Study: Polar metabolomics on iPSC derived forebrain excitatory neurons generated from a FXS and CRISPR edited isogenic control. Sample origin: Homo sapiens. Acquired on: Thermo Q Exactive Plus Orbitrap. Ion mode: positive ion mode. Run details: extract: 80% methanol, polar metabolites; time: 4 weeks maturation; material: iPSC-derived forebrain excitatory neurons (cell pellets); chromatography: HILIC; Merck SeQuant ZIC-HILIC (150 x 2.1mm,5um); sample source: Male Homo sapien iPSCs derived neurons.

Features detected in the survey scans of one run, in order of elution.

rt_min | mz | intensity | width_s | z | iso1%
11.11 | 300.974 | 3.5e4 | 13 | - | -
11.11 | 373.901 | 3.3e4 | 12 | - | -
11.11 | 153.066 | 3.2e4 | 86 | - | -
11.11 | 71.069 | 2.7e4 | 26 | - | -
11.11 | 234.149 | 2.7e4 | 38 | - | -
11.11 | 107.049 | 2.6e4 | 10 | - | -
11.11 | 186.149 | 2.1e4 | 23 | - | -
11.11 | 207.017 | 2.1e4 | 9 | - | -
11.11 | 373.322 | 2.1e4 | 25 | - | -
11.11 | 190.134 | 2.1e4 | 28 | - | -
11.11 | 244.023 | 2.0e4 | 7 | - | -
11.13 | 297.907 | 3.7e4 | 13 | - | -
11.13 | 484.976 | 3.5e4 | 19 | - | -
11.13 | 218.975 | 3.0e4 | 12 | - | -
11.13 | 224.979 | 2.8e4 | 7 | - | -
11.13 | 436.856 | 2.5e4 | 9 | - | -
11.13 | 194.129 | 2.2e4 | 26 | - | -
11.13 | 165.131 | 2.2e4 | 16 | - | -
11.13 | 147.065 | 2.1e4 | 45 | - | -
11.13 | 160.116 | 2.1e4 | 35 | - | -
11.16 | 262.897 | 4.3e4 | 19 | - | -
11.18 | 116.002 | 1.9e4 | 18 | - | -
11.21 | 81.070 | 2.9e4 | 18 | - | -
11.21 | 143.048 | 2.8e4 | 41 | - | -
11.21 | 236.128 | 2.1e4 | 29 | - | -
11.21 | 340.267 | 2.0e4 | 25 | - | -
11.23 | 164.128 | 2.6e5 | 25 | - | -
11.23 | 195.113 | 2.4e4 | 54 | - | -
11.23 | 180.138 | 2.1e4 | 42 | - | -
11.25 | 95.061 | 3.9e5 | 38 | - | -
11.25 | 212.085 | 4.9e4 | 18 | - | -
11.25 | 283.165 | 2.9e4 | 103 | - | -
11.25 | 100.025 | 2.2e4 | 16 | - | -
11.25 | 155.107 | 2.0e4 | 22 | - | -
11.28 | 104.111 | 2.4e4 | 16 | - | -
11.28 | 159.076 | 2.2e4 | 32 | - | -
11.28 | 118.069 | 2.1e4 | 31 | - | -
11.30 | 145.170 | 2.4e4 | 25 | - | -
11.33 | 220.040 | 2.2e4 | 13 | - | -
11.33 | 150.128 | 2.1e4 | 13 | - | -
